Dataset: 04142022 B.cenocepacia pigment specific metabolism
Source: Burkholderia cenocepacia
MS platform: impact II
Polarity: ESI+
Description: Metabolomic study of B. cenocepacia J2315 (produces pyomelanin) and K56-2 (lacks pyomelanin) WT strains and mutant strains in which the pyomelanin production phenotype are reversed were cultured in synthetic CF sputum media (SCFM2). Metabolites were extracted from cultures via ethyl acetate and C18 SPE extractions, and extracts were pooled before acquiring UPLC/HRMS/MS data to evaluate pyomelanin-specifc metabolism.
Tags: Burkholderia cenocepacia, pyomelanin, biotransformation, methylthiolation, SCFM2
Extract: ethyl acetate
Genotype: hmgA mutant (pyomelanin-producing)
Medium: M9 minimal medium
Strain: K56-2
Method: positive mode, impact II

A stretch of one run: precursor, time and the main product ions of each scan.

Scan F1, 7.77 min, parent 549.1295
BEGIN PEAKS
122.034,7
170.037,5
181.086,6
261.008,6
291.145,12
455.139,27
456.139,6
487.110,6
501.072,8
547.167,6
549.128,100
END PEAKS

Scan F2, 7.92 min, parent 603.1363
BEGIN PEAKS
356.015,3
545.094,3
573.089,12
574.094,3
587.105,4
588.111,6
589.114,3
603.135,100
END PEAKS

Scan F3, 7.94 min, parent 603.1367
BEGIN PEAKS
356.018,3
573.090,11
574.091,3
587.109,4
588.114,11
603.136,100
END PEAKS

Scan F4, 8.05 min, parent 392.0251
BEGIN PEAKS
300.034,5
330.999,6
332.004,100
333.007,18
334.005,6
346.021,37
347.024,11
392.025,90
END PEAKS

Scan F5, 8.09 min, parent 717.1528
BEGIN PEAKS
181.086,5
291.146,4
428.152,5
441.121,14
455.138,26
456.144,10
475.147,5
503.143,58
504.146,15
505.143,6
717.152,100
END PEAKS

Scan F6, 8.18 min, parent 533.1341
BEGIN PEAKS
181.086,20
331.067,13
439.127,5
457.084,9
485.133,14
503.087,26
504.090,6
517.102,7
531.173,13
533.134,100
END PEAKS

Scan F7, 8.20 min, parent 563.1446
BEGIN PEAKS
181.085,100
182.088,10
201.078,3
215.018,6
231.015,8
232.097,18
254.059,3
287.038,22
288.041,4
300.030,18
301.029,3
315.036,3
331.027,23
332.031,5
332.995,4
348.017,3
363.040,79
364.042,16
365.037,10
531.118,12
532.125,4
563.144,96
END PEAKS

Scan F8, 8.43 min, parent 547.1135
BEGIN PEAKS
169.032,5
406.110,3
434.159,37
435.161,9
437.091,4
439.144,4
451.107,4
453.126,3
467.139,100
468.142,27
469.141,7
485.093,11
486.093,4
500.119,12
501.121,3
547.113,89
END PEAKS

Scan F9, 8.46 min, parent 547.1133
BEGIN PEAKS
215.020,7
421.097,2
434.159,33
435.164,8
437.092,4
439.145,3
451.108,3
452.111,3
453.121,3
467.139,100
468.142,25
469.142,7
485.095,11
486.096,3
500.118,14
501.122,4
547.113,79
END PEAKS

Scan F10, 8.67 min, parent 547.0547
BEGIN PEAKS
111.025,3
123.044,11
139.022,9
167.016,24
168.020,6
171.047,18
187.024,5
215.020,100
216.023,12
217.014,7
287.035,6
331.027,8
333.043,6
345.046,5
453.047,5
501.051,5
547.054,9
END PEAKS

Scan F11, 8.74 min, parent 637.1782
BEGIN PEAKS
181.086,100
182.090,9
201.078,2
224.038,6
232.097,19
233.100,3
374.063,19
375.066,3
422.051,4
437.074,45
438.076,10
439.071,4
592.146,3
605.154,7
606.155,3
637.178,85
END PEAKS

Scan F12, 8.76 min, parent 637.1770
BEGIN PEAKS
181.086,97
182.090,9
224.038,5
232.097,19
374.062,18
422.051,4
437.073,47
438.077,11
439.072,4
605.154,9
637.177,100
END PEAKS

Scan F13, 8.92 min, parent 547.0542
BEGIN PEAKS
123.044,5
139.020,9
167.016,15
168.022,6
169.031,3
171.047,8
181.031,18
182.036,3
187.024,3
215.019,100
216.023,9
217.016,6
287.038,2
331.027,3
333.041,3
547.052,3
END PEAKS

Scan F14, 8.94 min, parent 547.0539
BEGIN PEAKS
123.044,6
139.021,7
167.016,18
168.022,4
169.031,3
171.047,10
181.031,12
187.025,3
215.019,100
216.023,9
217.015,6
331.027,4
333.042,4
345.044,4
547.055,3
END PEAKS

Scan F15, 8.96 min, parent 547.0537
BEGIN PEAKS
123.044,6
139.021,8
167.016,17
168.022,5
169.032,4
171.047,9
181.032,16
182.037,3
187.024,3
215.019,100
216.022,9
217.015,6
287.037,2
331.026,4
333.043,4
345.042,3
547.056,2
END PEAKS

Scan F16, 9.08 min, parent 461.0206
BEGIN PEAKS
231.013,5
274.010,9
299.039,5
316.992,6
330.000,6
331.009,11
332.016,6
332.989,5
333.024,71
334.028,12
346.949,6
349.971,6
361.973,22
362.979,7
364.960,25
364.996,26
366.004,17
367.012,13
379.984,18
383.007,100
384.011,21
385.008,8
395.007,64
396.013,12
397.002,5
413.019,7
461.021,37
END PEAKS

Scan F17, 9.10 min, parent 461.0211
BEGIN PEAKS
231.012,6
274.012,7
316.991,6
330.003,7
330.972,5
331.008,12
332.991,8
333.024,65
334.027,11
335.022,5
346.950,7
349.971,6
352.994,5
361.974,28
362.978,6
364.961,21
364.996,22
366.004,14
367.010,14
379.985,21
383.006,100
384.010,18
385.006,9
395.007,57
396.012,15
397.003,7
413.020,7
461.020,37
END PEAKS

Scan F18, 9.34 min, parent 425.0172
BEGIN PEAKS
123.043,6
139.021,9
167.017,12
168.024,9
169.030,4
181.031,32
182.038,9
215.019,100
216.021,11
217.015,5
261.005,6
276.027,20
304.022,6
308.000,13
332.017,17
335.996,10
351.020,8
363.988,48
364.993,12
379.012,36
380.015,7
407.007,12
425.017,40
END PEAKS

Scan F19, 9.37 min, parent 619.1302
BEGIN PEAKS
181.086,4
451.052,5
540.006,5
589.084,12
590.088,4
603.098,3
619.131,100
END PEAKS

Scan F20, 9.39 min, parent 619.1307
BEGIN PEAKS
181.085,5
540.010,4
589.084,12
590.088,4
603.102,5
619.130,100
END PEAKS

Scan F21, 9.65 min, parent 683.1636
BEGIN PEAKS
115.086,3
181.086,100
182.089,8
232.097,15
420.050,12
483.061,39
484.066,11
485.059,5
651.142,12
652.142,5
683.165,98
END PEAKS

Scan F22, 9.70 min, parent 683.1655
BEGIN PEAKS
181.086,91
182.089,12
232.097,20
233.101,2
405.030,3
409.162,2
420.051,28
421.053,6
422.048,3
468.039,10
469.045,3
483.063,100
484.065,28
485.060,13
637.126,3
638.134,6
651.143,23
652.146,8
653.137,5
683.167,25
END PEAKS

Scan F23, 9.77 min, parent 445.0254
BEGIN PEAKS
181.032,4
215.019,8
239.019,7
287.037,5
293.029,16
311.021,6
319.009,25
320.013,12
323.992,4
331.010,4
339.017,37
340.020,7
351.989,14
367.012,100
368.017,18
369.010,10
379.012,11
397.022,7
END PEAKS

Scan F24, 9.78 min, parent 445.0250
BEGIN PEAKS
215.019,10
239.020,5
252.028,3
276.027,3
276.998,3
287.036,6
291.013,3
293.030,15
307.010,4
308.971,3
311.021,5
319.009,23
320.016,11
321.022,5
322.986,3
323.992,4
331.008,3
339.017,37
340.021,7
341.015,3
351.017,3
351.989,15
367.012,100
368.015,18
369.013,10
379.012,11
380.014,3
397.024,8
END PEAKS

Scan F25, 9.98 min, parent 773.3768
BEGIN PEAKS
83.049,3
101.060,2
175.016,10
231.078,6
275.068,7
331.131,100
332.134,16
387.193,87
388.196,17
389.199,3
773.378,5
END PEAKS

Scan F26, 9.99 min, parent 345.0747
BEGIN PEAKS
171.029,7
199.024,38
200.026,4
211.996,26
213.003,7
214.010,6
227.019,19
230.959,4
230.996,8
245.984,16
261.007,100
262.009,12
263.004,7
296.065,10
315.973,5
330.996,39
331.997,4
END PEAKS

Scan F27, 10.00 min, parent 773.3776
BEGIN PEAKS
175.016,12
231.078,8
275.068,7
331.130,100
332.134,16
387.193,85
388.196,16
389.198,2
773.377,6
END PEAKS

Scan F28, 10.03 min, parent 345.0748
BEGIN PEAKS
97.075,4
123.026,6
124.034,5
138.049,3
155.106,3
171.029,9
184.000,6
185.007,3
199.024,54
200.028,6
201.021,3
203.002,5
211.995,42
213.002,12
214.010,7
227.019,26
228.022,4
230.960,4
230.996,9
245.984,24
261.007,100
262.009,12
263.003,7
263.085,3
296.063,7
315.973,3
330.996,24
331.998,4
END PEAKS

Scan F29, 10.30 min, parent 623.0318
BEGIN PEAKS
125.990,12
289.944,14
331.954,22
351.960,14
393.971,32
413.977,30
415.971,16
455.986,22
475.992,25
477.992,39
540.006,86
558.017,23
623.032,100
END PEAKS

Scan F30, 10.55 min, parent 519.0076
BEGIN PEAKS
155.070,4
199.024,29
211.995,15
213.002,4
227.019,19
245.983,11
261.007,100
262.010,10
263.002,8
378.006,4
409.974,9
471.005,10
END PEAKS

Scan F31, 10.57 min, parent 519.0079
BEGIN PEAKS
199.023,27
200.027,3
211.995,12
213.002,4
214.012,3
227.019,19
228.020,2
245.983,11
261.006,100
262.009,12
263.003,7
331.009,3
378.003,3
390.975,2
409.976,9
425.000,3
471.004,10
END PEAKS

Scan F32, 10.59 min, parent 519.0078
BEGIN PEAKS
199.025,25
200.028,4
211.995,10
213.003,5
227.019,20
228.022,3
245.984,11
261.007,100
262.011,10
263.003,8
409.976,11
471.005,8
472.008,3
END PEAKS

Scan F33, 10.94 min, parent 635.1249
BEGIN PEAKS
81.044,1
181.085,13
182.088,2
259.093,1
362.014,3
387.009,6
388.012,2
467.048,20
468.051,5
541.115,2
573.090,2
574.095,3
575.101,2
601.084,3
602.089,2
605.080,7
606.081,2
607.078,1
619.096,4
620.099,2
635.125,100
END PEAKS

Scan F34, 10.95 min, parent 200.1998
BEGIN PEAKS
88.075,5
200.200,100
END PEAKS

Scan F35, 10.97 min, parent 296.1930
BEGIN PEAKS
95.034,4
165.017,100
166.021,9
179.127,11
211.117,10
223.141,10
266.194,6
296.193,8
END PEAKS

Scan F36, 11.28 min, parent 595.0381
BEGIN PEAKS
193.032,5
220.055,3
251.174,6
296.194,11
305.030,8
306.036,5
324.226,9
333.024,41
334.031,10
335.026,4
381.028,100
382.031,18
383.027,9
595.040,5
END PEAKS

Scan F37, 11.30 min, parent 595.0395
BEGIN PEAKS
193.031,5
194.038,2
233.027,3
251.172,2
257.027,3
272.049,2
286.030,5
296.194,5
305.029,8
306.037,4
324.226,7
333.025,48
334.029,11
381.028,100
382.031,16
383.025,11
595.039,5
END PEAKS

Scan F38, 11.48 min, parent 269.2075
BEGIN PEAKS
73.051,3
84.080,3
86.059,11
88.075,4
100.076,3
142.122,4
185.178,3
269.208,100
END PEAKS

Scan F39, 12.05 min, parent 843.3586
BEGIN PEAKS
281.098,16
299.109,5
309.130,10
367.137,14
385.146,7
395.166,11
453.173,5
471.183,10
481.204,14
557.219,6
567.242,6
843.358,100
END PEAKS

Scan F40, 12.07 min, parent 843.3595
BEGIN PEAKS
195.062,5
223.093,5
281.099,12
299.109,9
309.130,9
367.137,11
385.144,8
395.169,12
453.175,5
471.184,10
481.202,9
557.222,5
567.242,7
843.361,100
END PEAKS

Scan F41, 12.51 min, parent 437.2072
BEGIN PEAKS
149.023,9
167.996,6
177.001,7
186.008,10
195.012,28
204.018,18
204.980,13
217.053,8
222.991,13
235.064,8
241.003,10
251.075,10
253.073,9
261.044,24
265.072,6
270.101,5
271.085,11
279.055,24
279.106,24
297.065,33
298.068,7
298.132,19
307.137,70
308.139,5
315.074,8
353.129,11
409.179,8
437.207,100
END PEAKS

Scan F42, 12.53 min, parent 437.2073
BEGIN PEAKS
149.022,12
167.997,6
177.001,10
186.007,8
195.012,23
204.017,17
204.980,12
222.990,15
235.064,12
241.001,11
251.077,6
253.074,12
261.043,20
262.046,5
265.075,6
270.101,7
271.084,7
279.053,25
279.106,22
297.065,34
298.132,22
307.137,73
308.140,6
315.076,7
316.143,7
353.128,8
409.184,6
437.207,100
END PEAKS

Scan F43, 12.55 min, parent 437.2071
BEGIN PEAKS
149.022,7
177.001,8
186.007,7
195.013,21
204.018,17
204.980,11
217.052,9
222.992,15
235.063,14
241.001,10
251.076,8
253.075,7
261.042,21
265.074,5
270.101,7
271.086,8
279.053,24
279.106,18
288.112,5
297.064,27
298.068,6
298.132,17
307.137,59
315.075,8
316.141,6
335.115,5
353.126,7
437.208,100
END PEAKS

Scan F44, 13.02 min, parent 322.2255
BEGIN PEAKS
95.085,14
112.027,10
131.001,42
149.011,19
211.206,20
217.128,24
267.162,22
285.175,20
285.242,32
303.185,17
322.226,100
END PEAKS

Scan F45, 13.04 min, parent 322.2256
BEGIN PEAKS
95.085,14
109.100,8
112.027,11
131.002,48
149.011,21
211.206,19
217.126,21
267.163,14
285.174,21
285.242,20
286.246,9
303.183,26
322.226,100
END PEAKS

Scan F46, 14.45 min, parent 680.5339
BEGIN PEAKS
112.028,9
115.086,11
223.048,3
231.143,40
350.258,45
350.759,19
351.260,5
351.300,3
352.289,2
353.266,100
354.269,22
369.312,3
387.242,3
515.396,33
515.898,17
516.397,7
516.901,2
END PEAKS

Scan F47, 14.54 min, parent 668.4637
BEGIN PEAKS
95.085,4
142.026,100
163.146,5
191.178,7
632.440,5
650.453,49
651.457,18
668.464,39
END PEAKS

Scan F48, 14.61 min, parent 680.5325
BEGIN PEAKS
115.086,6
231.142,10
350.257,51
350.759,22
351.261,6
351.300,2
353.266,100
354.269,23
515.395,26
515.897,17
516.399,6
END PEAKS

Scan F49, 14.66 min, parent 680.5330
BEGIN PEAKS
115.086,4
231.142,11
350.258,59
350.759,22
351.261,6
353.266,100
354.269,22
515.395,29
515.897,17
516.398,6
END PEAKS

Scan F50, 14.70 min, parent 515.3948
BEGIN PEAKS
71.085,4
85.101,7
95.085,4
112.028,31
121.033,4
131.000,14
149.013,4
223.048,25
231.143,36
240.148,10
295.194,14
313.205,13
314.207,3
331.216,13
350.257,100
350.759,37
351.260,9
387.243,16
388.245,4
405.253,4
515.396,43
END PEAKS

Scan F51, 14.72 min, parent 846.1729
BEGIN PEAKS
350.258,100
350.759,41
351.260,12
352.253,3
359.263,4
515.396,46
515.897,29
516.398,9
516.899,3
680.536,3
681.033,3
END PEAKS
